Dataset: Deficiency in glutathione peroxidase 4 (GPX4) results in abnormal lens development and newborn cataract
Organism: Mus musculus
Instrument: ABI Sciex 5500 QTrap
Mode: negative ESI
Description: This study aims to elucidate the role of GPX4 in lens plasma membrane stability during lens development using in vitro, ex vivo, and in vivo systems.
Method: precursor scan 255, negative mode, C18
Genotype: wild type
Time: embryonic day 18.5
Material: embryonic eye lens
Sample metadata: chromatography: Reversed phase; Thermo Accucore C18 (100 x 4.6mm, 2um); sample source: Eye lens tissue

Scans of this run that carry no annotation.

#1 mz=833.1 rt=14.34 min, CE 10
(281.2,19) / (282.2,23) / (283.2,11) / (303.0,7) / (309.3,39) / (310.2,30) / (469.0,5) / (508.2,10) / (509.3,31) / (534.3,15) / (632.8,5) / (772.4,17) / (773.4,100) / (832.9,5)

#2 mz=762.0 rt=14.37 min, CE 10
(255.2,40) / (351.1,20) / (405.3,40) / (405.9,37) / (446.2,29) / (464.2,67) / (535.9,26) / (577.9,25) / (681.9,25) / (702.4,41) / (715.5,100) / (716.4,43) / (721.8,22) / (761.9,52)

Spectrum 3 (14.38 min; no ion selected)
(339.4,4) / (701.5,10) / (718.6,33) / (730.9,7) / (745.9,25) / (764.4,8) / (771.5,6) / (778.8,77) / (791.1,15) / (805.7,100) / (833.1,6)

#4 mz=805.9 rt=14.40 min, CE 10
(255.2,94) / (256.2,54) / (281.2,74) / (282.2,46) / (283.3,44) / (283.5,13) / (480.2,44) / (481.4,26) / (506.2,42) / (507.3,57) / (508.4,15) / (745.4,100) / (745.7,27) / (746.5,76)

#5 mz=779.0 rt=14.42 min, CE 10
(255.2,100) / (256.2,14) / (279.0,3) / (332.3,4) / (480.2,25) / (481.2,6) / (491.0,4) / (514.9,3) / (555.0,7) / (614.9,8) / (621.0,4) / (659.2,3) / (718.4,39) / (719.4,13)

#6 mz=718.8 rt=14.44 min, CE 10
(255.2,100) / (255.7,12) / (368.9,10) / (391.0,9) / (444.9,10) / (480.2,20) / (494.9,12) / (514.9,13) / (555.0,11) / (574.9,12) / (578.9,9) / (658.9,9) / (698.9,14) / (718.8,23)

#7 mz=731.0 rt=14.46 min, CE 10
(255.2,80) / (360.9,41) / (389.0,41) / (397.0,42) / (403.2,34) / (421.0,42) / (438.9,44) / (466.2,42) / (467.0,73) / (478.9,37) / (486.9,63) / (492.2,50) / (493.2,34) / (730.9,100)

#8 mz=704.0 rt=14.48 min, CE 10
(315.1,36) / (464.2,64) / (466.3,33) / (478.0,32) / (479.9,38) / (519.9,44) / (533.9,33) / (539.9,31) / (558.0,32) / (583.9,53) / (623.9,41) / (664.0,47) / (683.9,73) / (703.9,100)

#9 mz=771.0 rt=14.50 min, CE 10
(329.1,84) / (335.0,49) / (486.9,77) / (488.9,42) / (506.9,68) / (518.9,70) / (526.9,67) / (546.9,44) / (560.8,84) / (566.9,54) / (606.9,54) / (650.9,72) / (731.0,42) / (770.9,100)

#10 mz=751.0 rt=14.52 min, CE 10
(331.3,33) / (385.0,24) / (464.3,24) / (466.9,24) / (479.0,26) / (506.9,23) / (526.8,29) / (546.9,44) / (566.9,26) / (606.9,27) / (650.9,43) / (690.9,27) / (710.9,27) / (750.8,100)

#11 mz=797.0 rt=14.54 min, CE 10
(255.2,50) / (468.9,44) / (532.9,44) / (548.9,46) / (553.0,46) / (572.9,59) / (589.0,100) / (591.0,61) / (595.0,67) / (616.9,68) / (632.9,63) / (657.2,46) / (696.9,80) / (796.9,56)

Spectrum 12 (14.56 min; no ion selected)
(690.7,7) / (704.2,7) / (718.3,40) / (731.0,11) / (746.3,36) / (765.1,16) / (778.9,100) / (790.9,33) / (795.8,4) / (806.2,96) / (832.9,9)
